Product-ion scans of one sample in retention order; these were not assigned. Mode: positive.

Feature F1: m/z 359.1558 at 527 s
m/z;height %
84.959;27
85.030;27
89.036;74
108.044;29
135.056;100
152.057;30
152.112;29
154.101;27
158.094;29
169.043;27
177.014;28
177.033;27
177.067;44
203.155;27
203.939;71
203.962;43
217.127;35
217.152;31
226.958;34
241.042;28
265.021;28
272.099;47

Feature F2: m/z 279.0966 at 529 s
m/z;height %
91.055;6
122.041;5
128.061;8
134.983;5
138.137;5
147.036;5
148.996;12
149.023;88
149.982;13
149.991;9
153.956;22
167.029;8
171.037;10
173.052;7
176.986;38
177.997;6
180.981;7
187.018;7
219.051;11
219.063;16
237.031;10
279.093;100

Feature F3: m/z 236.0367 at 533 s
m/z;height %
91.052;20
118.081;24
125.005;52
125.017;34
130.013;21
132.992;31
135.974;19
144.085;19
160.081;22
167.048;21
176.983;100
177.055;18
177.979;19
178.028;20
179.077;18
188.915;34
193.026;58
193.040;20
194.995;28
217.068;21
220.933;18
234.222;18

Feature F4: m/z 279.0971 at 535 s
m/z;height %
91.053;19
121.029;18
131.973;17
132.994;18
135.944;27
136.953;25
147.039;15
148.996;14
149.026;100
150.027;17
153.954;24
154.073;15
173.053;22
176.985;72
177.977;18
179.004;15
183.029;36
201.043;15
202.998;27
219.056;86
219.933;12
220.053;30

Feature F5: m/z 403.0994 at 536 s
m/z;height %
136.992;9
138.044;15
139.056;9
155.046;16
167.044;11
179.048;11
188.014;11
212.050;10
226.896;16
240.078;16
286.085;12
295.083;28
296.075;15
299.912;11
313.097;22
314.100;29
359.904;9
360.886;10
385.082;100
385.106;13
385.121;21
386.086;14

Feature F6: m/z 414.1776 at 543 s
m/z;height %
94.063;4
119.062;6
120.044;3
130.047;8
135.081;9
147.070;6
180.082;4
181.073;5
182.081;16
209.095;5
224.116;6
236.080;8
241.089;4
241.099;7
241.113;3
268.109;100
268.171;6
269.108;19
269.127;11
284.129;3
355.899;3
414.176;4

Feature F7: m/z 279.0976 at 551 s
m/z;height %
118.941;6
121.028;7
125.958;9
148.989;22
149.024;38
150.986;8
152.063;8
153.957;20
171.040;11
176.983;15
177.982;9
178.982;8
179.003;10
194.995;6
197.006;8
197.029;6
203.006;16
215.022;8
219.060;40
223.111;13
238.062;8
279.094;100

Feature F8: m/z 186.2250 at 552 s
m/z;height %
84.958;37
105.068;38
112.955;32
115.968;32
117.966;43
128.049;49
128.967;36
130.158;34
130.969;36
132.967;100
134.983;32
135.051;36
136.049;33
136.956;36
148.962;38
155.963;45
159.056;30
159.973;70
163.062;28
165.034;36
165.950;32
175.987;43

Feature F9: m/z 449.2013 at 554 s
m/z;height %
94.066;6
122.061;11
149.024;7
184.071;3
193.089;2
195.091;8
195.123;3
210.091;3
328.144;100
329.150;15
329.172;2
332.896;2
341.067;2
419.195;2
431.184;3

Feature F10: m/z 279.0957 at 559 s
m/z;height %
95.004;12
148.960;8
148.990;17
149.024;100
150.026;10
153.957;24
154.082;11
163.977;10
171.036;18
176.981;64
177.004;10
183.034;13
194.995;23
195.005;17
196.000;8
197.128;8
203.002;17
211.944;9
219.055;28
236.034;12
236.047;11
246.091;11

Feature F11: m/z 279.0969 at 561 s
m/z;height %
90.947;8
90.964;6
121.029;13
136.947;7
136.955;7
149.023;77
151.960;9
153.956;11
158.970;7
167.055;7
171.017;5
171.035;7
173.046;8
176.986;32
177.990;8
194.999;23
196.002;16
202.102;6
205.012;7
219.057;18
260.116;7
279.094;100

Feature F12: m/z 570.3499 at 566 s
m/z;height %
81.071;5
100.072;5
104.104;11
104.109;7
155.109;5
184.075;100
184.089;38
185.050;6
299.255;6
335.123;9
370.264;5
386.922;5
408.152;5
412.206;10
482.915;5
510.126;5
516.331;5
524.155;5
534.319;7
552.325;16
552.344;6
553.346;5

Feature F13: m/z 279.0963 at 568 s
m/z;height %
121.026;16
136.953;22
148.992;8
149.023;44
151.040;8
153.957;15
154.963;12
173.048;7
176.983;29
178.977;9
179.001;16
184.091;14
192.031;8
194.998;14
195.997;7
197.014;12
201.044;9
203.000;11
203.009;10
205.017;7
219.056;46
279.096;100

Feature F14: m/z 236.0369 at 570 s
m/z;height %
114.983;23
118.086;24
120.982;21
125.002;80
130.063;22
135.944;20
138.038;22
147.022;20
151.021;20
151.960;41
154.000;22
168.985;22
175.020;23
176.986;100
177.051;21
193.032;24
193.059;27
194.067;22
194.995;33
195.017;20
217.949;24
223.017;43

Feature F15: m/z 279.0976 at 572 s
m/z;height %
113.015;8
118.085;14
128.063;9
129.071;9
132.995;15
136.953;23
148.989;12
149.022;80
153.955;17
154.963;9
159.971;10
173.055;10
176.985;31
194.994;13
201.043;8
202.012;12
203.003;13
219.035;9
219.058;49
224.927;8
236.168;11
279.094;100

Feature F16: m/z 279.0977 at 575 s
m/z;height %
118.090;11
121.029;12
128.060;17
130.982;9
148.981;10
149.025;61
150.023;14
153.954;9
171.034;12
173.049;32
176.973;14
176.984;29
177.006;15
177.988;8
183.038;8
191.002;8
200.998;9
201.061;8
202.103;8
219.059;10
236.032;10
279.095;100

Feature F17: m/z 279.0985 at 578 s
m/z;height %
118.947;17
121.104;21
136.950;14
148.993;26
149.023;100
153.957;28
161.068;11
163.983;19
165.994;16
167.036;15
171.031;17
173.052;23
176.983;51
176.996;21
177.980;13
178.999;16
202.105;35
203.002;21
219.054;73
219.074;14
221.015;24
238.047;14

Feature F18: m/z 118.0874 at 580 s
m/z;height %
97.007;8
97.992;7
104.029;3
115.955;9
118.088;100

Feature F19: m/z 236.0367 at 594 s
m/z;height %
97.005;40
103.058;24
125.964;21
135.970;52
143.013;38
143.048;37
152.996;48
153.949;20
157.043;24
161.029;22
171.035;21
176.984;100
177.983;38
178.055;24
189.035;22
193.010;23
194.035;27
194.994;40
195.017;33
195.042;21
199.995;24
216.917;20

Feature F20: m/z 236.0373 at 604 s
m/z;height %
86.061;23
97.011;41
110.095;29
125.004;48
125.964;26
132.993;28
133.943;23
140.953;21
144.102;21
155.976;22
159.953;20
172.007;20
175.993;22
176.046;22
176.986;100
177.982;43
180.983;25
181.037;23
184.088;26
193.006;21
195.996;28
211.992;26

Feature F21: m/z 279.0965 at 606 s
m/z;height %
108.956;7
133.997;5
135.945;7
136.951;14
149.024;37
150.029;6
153.957;11
154.965;6
171.035;10
174.060;7
176.983;36
177.020;7
177.978;9
178.975;7
179.006;9
188.924;5
194.997;10
196.012;6
201.046;6
219.056;35
236.030;7
279.094;100

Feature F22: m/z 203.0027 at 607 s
m/z;height %
84.959;100
90.947;20
102.967;27
104.971;21
118.943;24
119.933;23
132.956;28
133.989;32
136.968;22
138.989;32
141.087;22
145.044;21
150.994;22
151.963;26
151.987;42
154.962;47
156.070;24
163.980;26
165.997;27
168.975;22
174.987;28
184.038;26

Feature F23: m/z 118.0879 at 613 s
m/z;height %
97.013;9
105.044;21
107.974;4
111.981;9
115.966;8
115.975;7
118.087;100

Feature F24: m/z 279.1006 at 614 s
m/z;height %
95.005;11
118.944;10
128.064;14
132.997;13
135.949;19
149.024;100
150.024;16
153.950;14
153.962;15
153.990;13
173.049;18
176.985;42
177.986;18
178.992;18
194.991;29
196.006;23
201.047;12
202.996;10
215.024;11
219.055;71
219.073;23
238.052;10

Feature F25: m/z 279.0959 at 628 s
m/z;height %
95.005;8
108.958;8
136.946;8
149.024;75
153.957;7
154.961;7
173.055;13
176.987;23
177.979;9
179.000;15
194.994;8
196.000;9
199.998;6
203.004;7
219.057;50
221.012;8
223.028;7
236.031;12
236.038;10
238.051;9
273.886;7
279.094;100

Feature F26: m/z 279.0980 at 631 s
m/z;height %
118.083;6
118.948;12
122.033;7
135.005;7
136.075;7
136.954;11
138.035;7
148.989;13
149.023;73
153.957;30
154.114;8
163.978;13
167.044;8
173.048;13
176.981;37
177.983;7
178.999;11
194.996;7
219.055;52
236.039;18
258.288;8
279.094;100

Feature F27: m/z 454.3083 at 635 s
m/z;height %
99.044;3
109.101;7
140.065;3
199.133;100
199.155;9
199.170;10
200.136;18
225.910;3
239.952;3
243.160;6
254.906;3
265.170;3
287.186;5
307.902;3
311.015;3
327.946;3
331.217;8
339.966;5
375.234;5
410.916;4
419.258;5
437.268;4

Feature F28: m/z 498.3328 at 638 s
m/z;height %
79.058;4
95.086;7
102.075;4
133.094;4
184.075;4
185.094;4
194.143;4
199.132;100
199.152;17
199.173;4
200.135;16
217.035;4
243.157;4
261.165;4
275.088;4
387.124;4
423.721;4
463.286;19
463.303;13
463.311;11
481.306;4
498.332;10

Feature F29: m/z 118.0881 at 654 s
m/z;height %
96.011;8
101.019;8
101.939;5
104.019;5
106.015;7
114.945;5
115.058;9
116.003;7
118.087;100

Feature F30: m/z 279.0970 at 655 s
m/z;height %
100.970;5
129.074;5
136.954;11
148.987;8
149.024;59
158.975;5
159.008;4
167.042;5
173.052;9
176.985;42
177.983;6
179.001;7
196.006;7
200.001;17
201.045;6
203.013;5
219.056;25
219.067;11
219.080;5
233.074;5
238.058;7
279.095;100
